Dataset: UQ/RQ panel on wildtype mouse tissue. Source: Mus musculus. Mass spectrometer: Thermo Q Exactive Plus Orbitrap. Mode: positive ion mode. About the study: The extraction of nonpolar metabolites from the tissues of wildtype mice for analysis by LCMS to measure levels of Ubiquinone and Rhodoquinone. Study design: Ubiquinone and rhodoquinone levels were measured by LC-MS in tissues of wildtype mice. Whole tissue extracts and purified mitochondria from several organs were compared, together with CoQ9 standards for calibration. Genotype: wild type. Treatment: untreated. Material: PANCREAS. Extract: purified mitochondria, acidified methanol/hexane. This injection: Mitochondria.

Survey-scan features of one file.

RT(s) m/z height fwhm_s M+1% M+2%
582 638.643 3.2e4 2 - -
582 657.368 6.7e4 1 - -
582 625.308 5.2e4 1 - -
582 701.398 4.9e4 1 43 -
582 604.346 4.4e4 1 - -
582 648.371 4.3e4 1 - -
582 686.410 4.2e4 3 - -
582 730.424 3.2e4 12 - -
582 658.379 3.1e4 1 - -
582 650.390 3.1e4 1 - -
582 629.317 3.0e4 1 - -
582 692.393 2.9e4 1 - -
582 607.376 2.8e4 2 - -
582 683.427 2.8e4 1 - -
582 624.378 2.8e4 1 - -
582 814.502 5.5e4 1 - -
582 689.508 3.2e4 1 - -
582 601.449 2.9e4 1 41 -
582 693.456 2.7e4 2 - -
582 880.399 2.7e4 1 - -
582 645.484 2.6e4 2 - -
582 621.894 2.5e4 1 - -
582 889.433 4.9e4 2 - -
582 643.400 3.4e4 1 69 -
582 731.450 2.2e4 1 - -
582 842.417 5.9e4 1 - -
582 779.573 4.8e4 3 - -
582 809.612 4.2e4 1 - -
582 726.522 4.2e4 8 - -
582 875.464 4.0e4 1 - -
582 779.971 3.8e4 1 - -
582 636.391 3.3e4 1 - -
582 986.637 2.7e4 1 - -
582 922.725 2.5e4 2 - -
582 953.780 2.5e4 2 - -
582 843.666 2.3e4 1 - -
582 920.558 2.2e4 1 - -
583 826.443 7.2e4 1 - -
583 812.627 7.0e4 1 - -
583 834.608 6.3e4 2 - -
583 838.629 5.8e4 1 - -
583 795.567 5.8e4 3 - -
583 794.435 4.9e4 1 - -
583 922.381 3.9e4 1 - -
583 911.519 3.3e4 1 - -
583 605.416 2.8e4 1 - -
583 952.327 2.6e4 1 - -
583 733.557 2.4e4 1 - -
583 649.428 2.3e4 1 - -
583 940.779 2.2e4 2 - -
583 812.488 7.8e4 1 - -
583 831.430 6.2e4 1 - -
583 815.666 6.1e4 2 - -
583 696.496 5.9e4 2 44 -
583 808.460 5.8e4 4 - -
583 929.556 5.5e4 2 57 -
583 832.600 5.2e4 2 - -
583 824.947 4.1e4 1 - -
583 911.729 4.0e4 2 - -
583 912.745 3.6e4 2 - -
583 866.661 3.6e4 5 - -
583 984.393 2.7e4 1 - -
583 775.001 2.6e4 1 - -
583 713.445 2.5e4 10 - -
583 924.940 2.3e4 1 125 -
583 976.777 2.2e4 2 - -
583 801.456 8.1e4 3 - -
583 796.438 6.0e4 4 - -
583 952.754 5.1e4 1 - -
583 782.995 4.8e4 4 - -
583 842.686 4.5e4 1 - -
583 944.350 4.1e4 1 - -
583 704.553 4.1e4 10 - -
583 829.961 3.6e4 1 - -
583 845.445 7.7e4 2 - -
583 803.463 6.6e4 2 - -
583 777.560 6.0e4 1 - -
583 795.010 4.0e4 1 - -
583 810.479 3.8e4 2 - -
583 823.958 3.4e4 1 - -
583 909.528 3.3e4 2 - -
583 791.018 3.2e4 2 - -
583 920.365 3.1e4 2 - -
583 913.941 3.1e4 1 - -
583 799.551 2.7e4 2 - -
583 672.510 2.7e4 7 - -
583 822.574 2.5e4 1 - -
583 978.797 2.5e4 1 - -
583 730.569 7.6e4 4 - -
583 809.464 6.8e4 3 - -
583 882.524 6.5e4 2 - -
583 800.924 5.1e4 2 - -
583 953.370 4.9e4 1 - -
583 663.337 3.9e4 4 - -
583 610.739 3.9e4 1 - -
583 946.370 3.5e4 2 - -
583 600.478 3.3e4 1 - -
583 622.747 3.0e4 1 - -
583 625.391 2.7e4 1 - -
583 611.723 2.3e4 2 - -
